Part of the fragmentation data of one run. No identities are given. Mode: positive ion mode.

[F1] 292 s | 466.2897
110.071; 127 / 156.076; 96 / 180.101; 65 / 271.143; 51 / 285.160; 171 / 343.164; 192 / 344.172; 999 / 345.177; 124 / 420.283; 120 / 466.290; 187

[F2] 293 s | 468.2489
110.071; 74 / 156.076; 61 / 180.101; 51 / 285.159; 255 / 286.162; 61 / 343.165; 222 / 344.173; 999 / 345.175; 227 / 466.291; 91 / 468.247; 122

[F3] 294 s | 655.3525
133.088; 165 / 180.101; 248 / 229.156; 134 / 303.131; 180 / 313.188; 154 / 349.184; 139 / 652.347; 346 / 652.839; 273 / 653.345; 149 / 655.350; 999

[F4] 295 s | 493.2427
120.081; 509 / 159.115; 438 / 171.116; 605 / 180.102; 999 / 247.132; 567 / 253.159; 481 / 267.177; 456 / 343.190; 474 / 475.232; 756 / 476.234; 466

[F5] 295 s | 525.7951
120.079; 315 / 129.101; 694 / 131.082; 395 / 159.078; 386 / 159.111; 600 / 173.127; 318 / 180.101; 999 / 187.107; 318 / 205.117; 699 / 226.118; 394

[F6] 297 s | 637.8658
136.075; 211 / 171.149; 229 / 199.143; 212 / 199.180; 839 / 227.175; 909 / 228.178; 180 / 326.242; 337 / 343.165; 723 / 344.172; 999 / 345.177; 272

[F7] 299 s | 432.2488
159.094; 172 / 166.085; 190 / 175.086; 153 / 180.101; 560 / 193.096; 673 / 263.176; 346 / 307.164; 270 / 308.171; 999 / 309.174; 242 / 432.249; 267

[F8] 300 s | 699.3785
120.082; 148 / 133.085; 140 / 180.104; 204 / 215.139; 168 / 305.159; 116 / 481.265; 131 / 696.370; 276 / 696.869; 206 / 697.360; 270 / 699.378; 999

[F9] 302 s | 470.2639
110.070; 228 / 156.076; 442 / 166.086; 164 / 180.101; 133 / 285.160; 167 / 344.172; 673 / 345.180; 999 / 346.182; 228 / 468.307; 127 / 470.262; 370

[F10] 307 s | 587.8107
120.081; 217 / 169.132; 274 / 180.102; 413 / 201.124; 230 / 215.138; 711 / 217.135; 662 / 229.154; 999 / 245.132; 657 / 247.109; 181 / 342.181; 320

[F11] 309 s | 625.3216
180.100; 129 / 343.165; 99 / 393.971; 78 / 455.984; 61 / 477.990; 107 / 500.242; 66 / 540.003; 140 / 558.014; 73 / 622.029; 999 / 623.030; 339

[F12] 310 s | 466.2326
110.071; 304 / 180.101; 951 / 193.096; 345 / 205.096; 624 / 251.101; 278 / 297.159; 363 / 341.148; 299 / 342.156; 999 / 343.160; 333 / 466.231; 331

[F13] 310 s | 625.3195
180.101; 112 / 343.164; 158 / 455.987; 68 / 466.231; 155 / 467.237; 80 / 475.995; 78 / 477.984; 69 / 540.006; 161 / 622.027; 999 / 623.029; 342

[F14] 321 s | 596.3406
285.159; 38 / 343.166; 606 / 344.174; 999 / 345.176; 588 / 346.177; 78 / 468.248; 205 / 469.254; 226 / 470.259; 82 / 593.333; 260 / 594.336; 251

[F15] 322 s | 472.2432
124.075; 71 / 168.065; 92 / 180.102; 999 / 181.105; 108 / 303.169; 125 / 347.159; 168 / 348.162; 37

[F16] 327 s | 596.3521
343.166; 390 / 344.173; 999 / 345.180; 922 / 346.182; 167 / 469.254; 117 / 470.265; 935 / 471.268; 224 / 593.332; 116 / 594.336; 115 / 596.351; 187

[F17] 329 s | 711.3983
136.076; 144 / 171.149; 93 / 199.181; 502 / 227.175; 999 / 235.147; 83 / 284.139; 93 / 326.242; 354 / 327.248; 110 / 418.220; 82 / 425.312; 116

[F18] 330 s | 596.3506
166.086; 60 / 343.164; 139 / 344.172; 245 / 345.180; 670 / 346.183; 159 / 469.254; 54 / 470.264; 999 / 471.267; 290 / 472.270; 61 / 596.349; 237

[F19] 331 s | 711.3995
120.080; 194 / 173.127; 216 / 180.102; 216 / 199.146; 232 / 199.180; 629 / 200.184; 186 / 227.175; 999 / 281.224; 192 / 326.243; 545 / 418.209; 201

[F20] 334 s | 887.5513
247.169; 127 / 265.179; 53 / 407.221; 110 / 425.232; 216 / 426.235; 52 / 443.241; 110 / 461.253; 999 / 462.256; 251 / 479.263; 591 / 480.266; 131

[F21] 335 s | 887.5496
247.170; 158 / 407.221; 123 / 425.230; 308 / 426.234; 88 / 443.242; 132 / 461.252; 999 / 462.255; 287 / 463.260; 68 / 479.263; 616 / 480.265; 216

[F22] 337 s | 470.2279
166.087; 54 / 180.101; 55 / 273.123; 46 / 301.154; 31 / 317.151; 43 / 343.165; 33 / 345.144; 999 / 346.146; 239 / 347.107; 104 / 347.149; 50

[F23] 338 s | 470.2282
180.102; 101 / 301.159; 51 / 327.133; 57 / 343.164; 111 / 345.144; 999 / 346.147; 291 / 347.105; 244 / 348.112; 54 / 467.232; 65 / 468.297; 65

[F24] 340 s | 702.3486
180.099; 206 / 412.181; 119 / 437.171; 497 / 438.172; 101 / 454.196; 999 / 455.202; 601 / 456.205; 132 / 505.242; 114 / 578.272; 371 / 702.348; 943

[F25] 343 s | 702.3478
180.102; 137 / 437.169; 490 / 438.170; 114 / 454.195; 999 / 455.200; 493 / 456.204; 135 / 505.243; 152 / 578.269; 401 / 579.275; 115 / 702.347; 804

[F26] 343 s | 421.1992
134.095; 272 / 166.084; 343 / 294.139; 488 / 295.141; 999 / 300.183; 370 / 301.150; 259 / 309.173; 304 / 311.192; 310 / 344.183; 259 / 345.176; 280

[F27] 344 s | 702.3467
180.100; 197 / 437.169; 553 / 454.195; 999 / 455.200; 475 / 505.242; 152 / 507.258; 101 / 578.271; 324 / 579.274; 147 / 580.284; 101 / 702.347; 929

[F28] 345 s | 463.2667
110.070; 999 / 156.075; 718 / 166.087; 420 / 180.102; 436 / 253.194; 544 / 338.123; 483 / 343.164; 458 / 344.168; 353 / 353.248; 428 / 420.281; 599

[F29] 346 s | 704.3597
437.168; 352 / 438.172; 143 / 454.194; 624 / 455.199; 470 / 507.257; 393 / 578.266; 276 / 579.273; 200 / 580.282; 333 / 702.345; 542 / 704.359; 999

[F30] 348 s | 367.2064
136.074; 54 / 148.073; 56 / 166.086; 112 / 180.100; 75 / 222.110; 57 / 225.106; 78 / 250.107; 61 / 325.078; 50 / 353.243; 72 / 367.205; 999

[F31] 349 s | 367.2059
136.921; 133 / 145.099; 144 / 147.113; 202 / 162.097; 126 / 166.085; 197 / 180.102; 148 / 232.093; 125 / 260.096; 124 / 265.079; 126 / 367.204; 999

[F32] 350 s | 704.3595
437.167; 230 / 454.192; 377 / 455.199; 287 / 507.257; 498 / 577.261; 309 / 578.266; 254 / 580.283; 385 / 581.286; 196 / 702.346; 295 / 704.357; 999

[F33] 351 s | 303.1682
107.088; 164 / 110.072; 180 / 120.080; 273 / 136.075; 379 / 138.089; 389 / 159.116; 207 / 164.070; 864 / 180.101; 999 / 181.101; 166 / 301.153; 184

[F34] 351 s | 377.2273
109.061; 151 / 124.074; 145 / 134.097; 168 / 155.083; 150 / 192.096; 207 / 194.116; 201 / 216.101; 253 / 218.078; 137 / 343.156; 139 / 377.225; 999

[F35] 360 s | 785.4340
136.074; 390 / 171.152; 265 / 180.102; 244 / 199.180; 370 / 227.175; 999 / 326.241; 500 / 357.177; 235 / 359.264; 229 / 377.278; 356 / 491.246; 258

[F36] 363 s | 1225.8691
355.264; 611 / 356.266; 150 / 373.275; 999 / 374.277; 242 / 391.284; 120 / 392.286; 34 / 799.571; 30 / 817.582; 41

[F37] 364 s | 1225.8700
355.263; 575 / 356.266; 160 / 373.274; 999 / 374.277; 249 / 375.279; 37 / 391.283; 125 / 392.287; 38 / 799.568; 37 / 817.581; 42

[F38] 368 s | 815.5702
335.238; 141 / 353.249; 483 / 354.252; 126 / 355.264; 448 / 371.260; 999 / 372.264; 259 / 373.274; 265 / 389.271; 956 / 390.274; 273 / 407.282; 360

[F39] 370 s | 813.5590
353.251; 472 / 355.265; 483 / 369.246; 235 / 371.262; 999 / 372.264; 190 / 373.277; 194 / 387.256; 348 / 389.272; 943 / 390.276; 215 / 407.282; 337

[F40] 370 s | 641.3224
166.088; 125 / 180.104; 999 / 181.107; 149 / 206.082; 350 / 208.099; 170 / 303.172; 377 / 308.116; 351 / 398.212; 193 / 399.213; 119 / 498.223; 120

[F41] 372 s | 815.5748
353.251; 302 / 355.267; 999 / 356.270; 209 / 371.262; 569 / 372.265; 165 / 373.277; 474 / 387.257; 217 / 389.272; 487 / 390.275; 215 / 407.283; 203

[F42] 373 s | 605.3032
180.104; 999 / 299.142; 779 / 303.174; 447 / 305.152; 183 / 452.221; 429 / 453.226; 183 / 462.208; 268 / 480.218; 891 / 481.222; 440 / 587.292; 508

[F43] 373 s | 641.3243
180.104; 784 / 206.083; 350 / 280.120; 252 / 303.174; 516 / 308.118; 777 / 355.267; 999 / 356.268; 288 / 373.276; 919 / 374.280; 269 / 398.211; 421

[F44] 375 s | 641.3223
180.104; 999 / 206.082; 276 / 303.172; 727 / 308.115; 866 / 355.265; 403 / 373.124; 327 / 373.277; 447 / 374.131; 298 / 398.211; 587 / 516.237; 281

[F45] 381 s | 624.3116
133.086; 73 / 299.140; 56 / 301.154; 141 / 414.178; 62 / 468.213; 180 / 469.214; 67 / 477.990; 80 / 540.005; 131 / 605.295; 55 / 622.030; 999

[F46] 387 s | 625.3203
329.171; 78 / 464.215; 164 / 468.211; 154 / 482.225; 218 / 500.235; 292 / 501.238; 66 / 540.003; 124 / 622.027; 999 / 623.029; 347 / 625.323; 94

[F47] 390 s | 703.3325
290.101; 227 / 343.164; 999 / 344.170; 352 / 453.165; 180 / 455.180; 162 / 578.249; 337 / 591.317; 471 / 592.320; 183 / 593.332; 308 / 703.333; 149

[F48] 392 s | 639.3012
180.100; 408 / 271.169; 290 / 301.153; 999 / 353.249; 590 / 413.169; 319 / 429.164; 691 / 431.180; 996 / 432.182; 296 / 443.185; 467 / 516.232; 405

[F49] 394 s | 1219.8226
335.236; 145 / 353.248; 937 / 354.251; 194 / 371.258; 464 / 372.260; 109 / 389.269; 999 / 390.271; 251 / 407.279; 97 / 813.550; 245 / 814.553; 112

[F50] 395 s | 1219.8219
335.236; 117 / 353.247; 736 / 354.250; 157 / 371.258; 371 / 372.261; 102 / 389.268; 999 / 390.271; 239 / 407.279; 789 / 408.281; 184 / 813.550; 158

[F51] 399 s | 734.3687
166.085; 65 / 180.102; 120 / 303.169; 72 / 305.105; 160 / 306.108; 80 / 307.122; 444 / 308.124; 85 / 430.188; 210 / 432.206; 999 / 433.206; 273

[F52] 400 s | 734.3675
180.100; 152 / 305.107; 250 / 307.122; 589 / 308.124; 136 / 309.119; 59 / 430.189; 146 / 431.192; 60 / 432.206; 999 / 433.207; 257 / 434.208; 65

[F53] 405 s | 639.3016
180.102; 188 / 301.154; 999 / 302.159; 232 / 317.146; 120 / 353.238; 141 / 371.158; 195 / 429.162; 343 / 431.182; 326 / 432.183; 178 / 516.230; 237

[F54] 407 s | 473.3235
180.100; 97 / 197.132; 94 / 207.166; 104 / 343.167; 99 / 357.280; 206 / 358.280; 104 / 429.260; 166 / 430.261; 119 / 438.311; 96 / 473.323; 999

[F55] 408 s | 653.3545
180.103; 49 / 206.081; 95 / 218.114; 37 / 238.107; 999 / 239.110; 155 / 301.153; 133 / 361.174; 90 / 381.172; 37 / 431.184; 50 / 593.358; 43

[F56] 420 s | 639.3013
180.103; 229 / 301.154; 999 / 302.156; 466 / 345.143; 121 / 346.145; 145 / 367.162; 140 / 429.169; 159 / 431.181; 367 / 432.180; 121 / 516.233; 269

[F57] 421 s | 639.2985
180.101; 223 / 287.138; 196 / 301.155; 999 / 302.158; 279 / 413.170; 301 / 429.165; 448 / 430.173; 171 / 431.180; 478 / 516.232; 377 / 517.230; 188

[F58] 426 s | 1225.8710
355.264; 661 / 356.267; 156 / 373.276; 999 / 374.278; 311 / 375.280; 36 / 391.284; 71 / 799.571; 61 / 800.574; 35 / 817.584; 275 / 818.587; 125

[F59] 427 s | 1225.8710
355.264; 564 / 356.267; 144 / 373.275; 999 / 374.277; 240 / 391.284; 56 / 799.572; 52 / 817.582; 147 / 818.586; 90

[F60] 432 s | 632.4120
299.138; 256 / 301.156; 291 / 355.263; 999 / 356.265; 276 / 373.272; 215 / 409.178; 278 / 431.280; 207 / 445.214; 164 / 447.242; 431 / 465.248; 424

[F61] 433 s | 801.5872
245.153; 43 / 337.252; 61 / 355.264; 999 / 356.266; 262 / 357.272; 47 / 373.274; 405 / 374.277; 97

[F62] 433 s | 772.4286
180.102; 785 / 303.170; 834 / 304.172; 195 / 357.181; 999 / 357.278; 143 / 358.186; 360 / 358.281; 164 / 482.263; 395 / 483.269; 157 / 647.343; 121

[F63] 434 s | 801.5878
245.153; 35 / 337.252; 55 / 355.264; 999 / 356.267; 242 / 357.272; 45 / 373.274; 329 / 374.277; 97

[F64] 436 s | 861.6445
355.263; 546 / 356.267; 174 / 363.303; 122 / 373.273; 451 / 381.315; 926 / 382.318; 342 / 399.326; 999 / 400.328; 251 / 417.336; 830 / 418.338; 215

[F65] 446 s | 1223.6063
347.128; 53 / 365.140; 45 / 452.179; 66 / 506.195; 51 / 508.210; 117 / 631.280; 999 / 632.283; 380 / 633.288; 160 / 634.295; 52 / 1223.605; 202

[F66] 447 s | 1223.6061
329.119; 41 / 347.127; 64 / 506.197; 40 / 508.211; 164 / 509.213; 69 / 631.280; 999 / 632.283; 410 / 633.289; 224 / 634.296; 54 / 1223.605; 259

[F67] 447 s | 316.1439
121.087; 127 / 149.134; 161 / 173.134; 145 / 180.101; 999 / 204.032; 275 / 206.049; 136 / 222.044; 311 / 224.056; 220 / 240.054; 340 / 314.340; 423

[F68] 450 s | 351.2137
145.098; 231 / 157.099; 258 / 166.087; 218 / 177.123; 178 / 188.095; 175 / 199.157; 178 / 224.033; 182 / 305.148; 218 / 310.133; 166 / 351.213; 999

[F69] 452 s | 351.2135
133.109; 157 / 135.045; 155 / 137.100; 168 / 159.114; 233 / 206.209; 161 / 288.163; 189 / 288.688; 178 / 310.141; 290 / 334.255; 220 / 351.215; 999

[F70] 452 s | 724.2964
271.142; 186 / 299.137; 342 / 333.201; 258 / 335.218; 394 / 392.159; 192 / 436.149; 410 / 441.210; 203 / 443.286; 373 / 664.270; 210 / 724.297; 999

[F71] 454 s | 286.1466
115.055; 246 / 135.045; 328 / 143.050; 299 / 151.099; 40 / 159.044; 62 / 171.044; 254 / 173.060; 91 / 201.056; 999 / 202.058; 122 / 286.144; 123

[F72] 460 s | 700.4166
308.125; 999 / 309.127; 226 / 310.138; 91 / 311.142; 42 / 312.160; 36 / 412.279; 43 / 413.267; 156 / 414.269; 92 / 415.280; 243 / 416.284; 67

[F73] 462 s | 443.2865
105.070; 84 / 121.104; 74 / 163.148; 67 / 227.141; 111 / 355.265; 124 / 373.275; 70 / 429.228; 151 / 430.229; 80 / 431.261; 110 / 443.288; 999

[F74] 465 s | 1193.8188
355.264; 42 / 357.278; 32 / 373.273; 61 / 391.283; 43 / 413.265; 999 / 414.269; 195 / 415.281; 499 / 416.285; 108 / 803.540; 33

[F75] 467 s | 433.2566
121.064; 697 / 135.116; 599 / 147.081; 595 / 161.132; 634 / 173.096; 647 / 199.148; 597 / 355.262; 879 / 357.275; 775 / 411.221; 645 / 429.229; 999

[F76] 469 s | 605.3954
355.263; 825 / 392.246; 999 / 392.747; 591 / 401.252; 949 / 401.752; 546 / 402.255; 304 / 410.255; 666 / 410.759; 298 / 429.229; 361 / 447.239; 619

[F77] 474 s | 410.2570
133.100; 486 / 145.099; 811 / 149.131; 355 / 159.116; 397 / 309.258; 619 / 319.245; 306 / 337.251; 834 / 355.263; 999 / 356.263; 782 / 357.273; 388

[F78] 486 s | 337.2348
143.082; 169 / 157.095; 137 / 163.040; 134 / 187.109; 172 / 189.082; 137 / 189.129; 150 / 203.032; 522 / 204.036; 175 / 335.218; 444 / 337.233; 999

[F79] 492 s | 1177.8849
339.269; 72 / 357.282; 999 / 357.898; 37 / 358.283; 679 / 359.285; 81 / 375.290; 280 / 376.293; 68 / 393.300; 45 / 785.592; 49

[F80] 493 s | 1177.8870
339.268; 88 / 357.282; 999 / 357.899; 54 / 358.283; 799 / 359.285; 89 / 375.290; 345 / 376.292; 86 / 393.300; 47 / 785.592; 58 / 786.594; 31

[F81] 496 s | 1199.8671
357.277; 147 / 358.281; 40 / 415.282; 999 / 416.284; 293 / 417.288; 38 / 433.292; 160 / 434.295; 56 / 807.573; 41

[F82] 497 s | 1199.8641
357.277; 159 / 358.281; 37 / 415.281; 999 / 416.285; 260 / 417.286; 39 / 433.291; 148 / 807.573; 88 / 808.578; 56 / 823.538; 40

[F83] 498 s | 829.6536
215.179; 109 / 357.278; 608 / 358.281; 166 / 365.318; 122 / 383.330; 428 / 384.335; 202 / 401.340; 999 / 402.344; 218 / 419.352; 103 / 435.272; 117

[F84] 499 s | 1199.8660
415.282; 999 / 416.285; 267 / 433.293; 101 / 434.295; 31 / 807.574; 141 / 808.576; 72

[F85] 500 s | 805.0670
357.279; 211 / 358.281; 67 / 411.270; 54 / 415.282; 999 / 416.284; 140 / 433.292; 111 / 608.419; 36

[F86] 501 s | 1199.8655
415.282; 999 / 416.285; 250 / 417.288; 30 / 433.292; 94 / 434.294; 32 / 807.574; 132 / 808.577; 57

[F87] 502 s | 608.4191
275.199; 81 / 357.278; 999 / 358.281; 294 / 413.235; 79 / 429.232; 116 / 431.245; 334 / 447.241; 166 / 449.256; 432 / 450.261; 108 / 467.269; 130

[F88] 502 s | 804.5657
357.278; 271 / 358.282; 83 / 411.270; 41 / 413.267; 749 / 414.269; 163 / 415.282; 999 / 416.285; 136 / 433.291; 126 / 608.417; 32

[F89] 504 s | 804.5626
355.261; 48 / 357.277; 223 / 358.282; 69 / 413.266; 999 / 414.270; 271 / 415.281; 782 / 416.285; 131 / 433.293; 86 / 447.242; 43

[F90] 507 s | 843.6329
357.279; 138 / 365.318; 59 / 383.332; 98 / 395.291; 57 / 397.309; 999 / 398.311; 289 / 399.318; 71 / 413.303; 63 / 415.320; 608 / 416.322; 165

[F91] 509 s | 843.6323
357.278; 113 / 358.281; 41 / 395.295; 43 / 397.309; 999 / 398.312; 305 / 399.317; 74 / 413.305; 45 / 415.319; 644 / 416.322; 175 / 417.327; 35

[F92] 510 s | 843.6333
357.278; 134 / 358.280; 51 / 379.298; 47 / 395.293; 36 / 397.310; 999 / 398.313; 283 / 399.317; 45 / 413.303; 35 / 415.320; 677 / 416.324; 199

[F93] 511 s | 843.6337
357.278; 175 / 395.292; 43 / 397.310; 999 / 398.313; 353 / 399.316; 38 / 413.304; 46 / 415.320; 549 / 416.323; 177 / 417.324; 60 / 449.285; 57

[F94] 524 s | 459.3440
105.067; 103 / 107.089; 142 / 165.090; 294 / 175.114; 135 / 333.177; 104 / 356.262; 163 / 385.332; 106 / 457.320; 135 / 457.357; 123 / 459.342; 999

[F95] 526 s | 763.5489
155.067; 114 / 161.139; 86 / 187.142; 150 / 224.042; 89 / 261.183; 89 / 355.263; 999 / 356.264; 396 / 383.333; 114 / 384.333; 94 / 449.289; 136

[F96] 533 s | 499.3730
135.116; 127 / 139.107; 127 / 145.098; 138 / 161.020; 129 / 173.057; 125 / 184.098; 133 / 203.143; 156 / 497.318; 133 / 497.363; 259 / 499.372; 999

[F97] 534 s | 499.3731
130.061; 173 / 187.142; 214 / 217.119; 167 / 294.110; 163 / 313.179; 182 / 333.205; 222 / 413.286; 186 / 496.309; 242 / 497.363; 479 / 499.373; 999

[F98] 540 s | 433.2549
139.059; 201 / 161.130; 137 / 165.092; 185 / 273.223; 156 / 274.220; 150 / 295.168; 142 / 331.223; 241 / 375.249; 143 / 431.321; 160 / 433.252; 999

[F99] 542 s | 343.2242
109.102; 63 / 117.073; 55 / 123.124; 53 / 131.087; 72 / 137.057; 88 / 145.101; 118 / 175.147; 56 / 177.105; 52 / 338.111; 61 / 343.224; 999

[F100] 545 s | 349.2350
119.092; 129 / 121.107; 151 / 137.004; 121 / 147.080; 134 / 165.091; 541 / 166.092; 138 / 273.128; 125 / 311.186; 227 / 347.273; 119 / 349.233; 999

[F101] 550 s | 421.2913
135.121; 146 / 149.101; 146 / 220.991; 137 / 227.180; 135 / 255.163; 142 / 282.053; 146 / 309.147; 166 / 331.212; 191 / 419.275; 152 / 421.293; 999

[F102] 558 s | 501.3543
119.088; 34 / 262.155; 56 / 322.182; 31 / 415.318; 31 / 416.312; 33 / 469.363; 37 / 498.367; 49 / 499.329; 99 / 499.377; 299 / 501.353; 999

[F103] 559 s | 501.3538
163.146; 29 / 189.047; 19 / 203.179; 20 / 263.088; 22 / 347.155; 21 / 415.317; 44 / 439.314; 19 / 469.363; 24 / 499.375; 133 / 501.354; 999

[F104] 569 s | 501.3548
151.075; 17 / 181.106; 17 / 205.114; 15 / 219.136; 16 / 224.094; 20 / 243.172; 16 / 269.155; 18 / 483.349; 15 / 499.373; 158 / 501.354; 999

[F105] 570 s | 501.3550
165.091; 21 / 185.119; 18 / 193.072; 19 / 224.096; 18 / 279.153; 19 / 287.144; 20 / 469.371; 28 / 499.333; 43 / 499.374; 109 / 501.354; 999

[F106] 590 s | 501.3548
169.941; 71 / 289.160; 81 / 301.158; 101 / 359.100; 68 / 469.365; 267 / 470.364; 138 / 498.363; 107 / 499.341; 653 / 499.373; 931 / 501.354; 999

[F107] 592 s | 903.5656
133.089; 56 / 527.155; 57 / 587.295; 54 / 629.255; 90 / 629.293; 59 / 647.276; 98 / 649.490; 57 / 715.323; 62 / 889.403; 117 / 903.564; 999

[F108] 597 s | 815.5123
124.074; 52 / 180.101; 51 / 292.147; 45 / 345.136; 48 / 399.316; 61 / 445.662; 55 / 484.167; 47 / 490.530; 46 / 649.349; 47 / 815.512; 999

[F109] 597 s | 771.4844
155.075; 34 / 177.118; 34 / 249.175; 41 / 357.269; 42 / 395.256; 37 / 417.264; 48 / 445.243; 38 / 455.323; 45 / 612.890; 39 / 771.485; 999

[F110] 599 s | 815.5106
136.078; 104 / 146.101; 128 / 184.068; 99 / 301.147; 116 / 418.263; 99 / 465.294; 139 / 469.260; 113 / 519.270; 97 / 743.521; 116 / 815.513; 999

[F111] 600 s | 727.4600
243.143; 58 / 280.723; 56 / 295.226; 60 / 301.154; 78 / 314.986; 58 / 371.212; 60 / 421.227; 58 / 556.713; 58 / 721.214; 71 / 727.458; 999

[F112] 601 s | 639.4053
165.163; 81 / 279.083; 106 / 291.172; 96 / 319.219; 87 / 326.150; 86 / 341.222; 92 / 361.273; 93 / 387.088; 86 / 446.190; 89 / 639.405; 999

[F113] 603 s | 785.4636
353.210; 112 / 355.260; 146 / 357.279; 87 / 373.277; 94 / 433.265; 102 / 503.324; 99 / 504.355; 87 / 727.447; 94 / 730.543; 99 / 785.469; 999

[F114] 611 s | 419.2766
143.091; 127 / 165.055; 142 / 177.099; 136 / 182.080; 128 / 225.055; 121 / 353.201; 198 / 357.224; 140 / 359.265; 140 / 359.280; 121 / 419.275; 999

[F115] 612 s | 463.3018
75.007; 116 / 99.082; 118 / 115.910; 131 / 123.121; 118 / 145.102; 191 / 243.124; 116 / 286.127; 112 / 351.245; 116 / 424.141; 121 / 463.304; 999

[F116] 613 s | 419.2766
105.031; 127 / 135.115; 179 / 147.131; 120 / 165.054; 183 / 185.129; 134 / 253.964; 132 / 279.220; 128 / 295.155; 134 / 313.211; 121 / 419.275; 999

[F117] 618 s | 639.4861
321.208; 402 / 337.274; 117 / 339.220; 999 / 340.224; 236 / 341.206; 90 / 357.230; 993 / 358.233; 237 / 375.240; 354 / 376.246; 95 / 639.487; 222

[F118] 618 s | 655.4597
261.222; 87 / 299.110; 78 / 335.178; 77 / 337.182; 810 / 338.185; 118 / 351.248; 279 / 352.254; 163 / 353.195; 160 / 355.192; 999 / 356.195; 264

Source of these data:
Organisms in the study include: Homo sapiens, Rattus norvegicus
Instrument: maXis
Preparation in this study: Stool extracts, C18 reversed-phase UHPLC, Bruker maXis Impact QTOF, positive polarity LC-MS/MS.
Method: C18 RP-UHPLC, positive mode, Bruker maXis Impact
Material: stool
Project: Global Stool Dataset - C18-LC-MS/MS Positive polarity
